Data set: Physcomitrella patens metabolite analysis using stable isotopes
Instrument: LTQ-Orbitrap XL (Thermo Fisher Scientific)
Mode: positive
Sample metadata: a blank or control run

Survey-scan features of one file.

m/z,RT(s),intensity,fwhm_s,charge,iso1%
537.150,2880,2.7e4,431,-,-
554.176,2886,1.1e5,415,-,-
556.173,2888,2.9e4,357,-,-
269.248,2891,8.3e4,18,1,18
519.139,2891,3.4e4,378,-,-
298.274,2894,1.9e4,13,-,-
149.023,2902,6.2e4,18,-,-
279.159,2904,2.1e5,21,1,14
205.086,2904,4.5e4,16,-,-
369.300,2917,1.6e4,18,-,-
283.263,2923,3.0e4,45,1,18
284.295,2933,2.6e5,31,1,20
433.379,2951,2.8e4,16,-,-
495.427,2951,2.0e4,13,-,-
287.162,2959,3.4e4,210,-,-
226.159,2965,2.6e4,13,-,-
271.188,2975,1.1e5,178,-,-
555.175,2975,3.6e4,365,-,-
228.232,2975,3.4e4,15,-,-
229.141,2975,3.3e4,105,-,-
299.258,2975,2.8e4,23,-,-
488.322,2978,1.5e4,239,-,-
310.310,2983,5.4e4,29,1,25
327.271,2998,1.0e5,562,1,21
245.115,2998,2.3e4,68,-,-
272.191,2998,1.9e4,68,-,-
544.421,2998,1.6e4,276,-,-
572.416,2998,1.5e4,318,-,-
215.126,2998,1.4e4,115,-,-
403.233,3004,3.2e4,16,-,-
172.133,3004,2.9e4,13,-,-
339.289,3014,2.6e4,31,1,25
464.249,3014,1.5e4,484,-,-
384.347,3017,1.7e4,39,-,-
506.254,3019,9.0e4,10,1,37
534.285,3019,8.8e4,13,1,36
489.227,3019,7.2e4,10,1,25
520.269,3019,5.1e4,10,-,-
573.296,3019,1.9e4,10,-,-
328.285,3022,4.0e4,68,-,-
